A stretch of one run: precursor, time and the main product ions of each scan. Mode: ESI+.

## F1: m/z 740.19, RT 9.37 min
mass: 598.027 666.573 681.412 722.060 723.065
abundance: 162 127 36 78 1000

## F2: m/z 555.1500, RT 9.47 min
mass: 436.837 483.574 491.157 491.830 519.177 525.810 537.053 538.129
abundance: 28 40 30 20 157 23 1000 113

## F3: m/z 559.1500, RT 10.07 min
mass: 378.002 405.076 406.002 475.973 476.946 488.010 489.036 512.832
abundance: 10 15 15 453 62 1000 223 11

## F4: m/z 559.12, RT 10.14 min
mass: 476.166 488.041 489.192 495.930 529.011 530.924 541.026
abundance: 180 1000 311 16 19 21 43

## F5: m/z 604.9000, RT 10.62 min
mass: 346.995 370.850 495.683 510.726 512.081 512.947 513.981 537.240 538.337 539.199 540.089 541.017 554.921 570.919 585.906
abundance: 45 47 21 25 51 102 38 52 133 638 1000 780 23 21 56

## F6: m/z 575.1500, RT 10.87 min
mass: 374.834 378.971 418.013 419.038 461.333 461.943 462.920 491.983 493.031
abundance: 14 31 480 85 33 1000 210 307 47

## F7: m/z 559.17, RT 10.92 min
mass: 405.035 410.143 422.226 444.055 445.102 446.913 476.001 477.108 487.993 488.981 501.959 515.411 532.254 541.862
abundance: 24 21 10 372 79 19 490 103 1000 161 19 12 11 17

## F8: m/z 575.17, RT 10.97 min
mass: 378.884 417.920 419.000 461.884 462.872 492.008 492.959 532.052
abundance: 20 487 86 1000 233 278 64 11

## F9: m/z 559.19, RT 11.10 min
mass: 358.917 374.767 376.310 402.923 404.929 419.809 429.931 430.786 443.847 445.176 471.003 472.543 474.045 475.061 475.999 476.975 484.150 486.191 487.136 488.023 489.121 497.258 502.290 512.925 515.190 516.015 517.847 523.021 526.601 528.984 531.108 532.002 541.133 541.989
abundance: 38 43 20 47 42 33 55 31 240 35 30 29 67 27 559 84 41 34 204 737 307 17 31 30 640 141 17 84 36 34 1000 77 298 26

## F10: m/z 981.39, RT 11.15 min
mass: 374.974 445.939 478.875 538.182 539.079 539.872 556.221 571.193 581.422 584.175 597.005 599.131 600.306 696.038 711.145 715.330 830.356 847.402 851.276 852.203 853.276 866.012 869.256 883.381 909.363 910.409 919.516 932.103 932.985 936.145 953.203 954.299 963.204 964.208 965.194 981.396
abundance: 93 82 111 178 407 166 191 95 105 85 95 583 235 307 130 96 234 153 99 458 80 195 82 189 143 122 88 186 122 77 1000 322 245 531 446 331

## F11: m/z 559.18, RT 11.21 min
mass: 301.015 343.041 372.445 380.912 400.998 404.162 423.003 429.657 444.013 445.186 469.951 471.114 475.948 477.112 487.926 488.984 503.093 511.212 512.334 514.975 516.156 529.889 530.916 532.178 541.152 541.941
abundance: 89 103 73 193 73 37 51 75 350 92 22 140 373 213 1000 158 46 64 78 706 70 82 358 233 335 153

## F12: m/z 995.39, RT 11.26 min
mass: 381.886 448.047 468.983 470.051 503.464 534.071 552.122 553.129 570.369 588.148 599.129 605.891 692.795 700.341 710.245 725.393 727.754 799.996 816.277 817.430 844.283 861.555 864.989 866.208 883.502 906.152 910.514 923.305 933.284 938.112 949.847 950.960 963.588 967.242 977.396 978.295
abundance: 72 53 73 80 141 53 435 326 128 86 678 59 123 47 241 171 57 90 57 50 94 56 228 499 51 146 113 58 265 78 88 138 273 576 1000 542

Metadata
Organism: Microcystis aeruginosa
MS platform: LCQ Classic
Dataset: Microcystis aeruginosa
Accession: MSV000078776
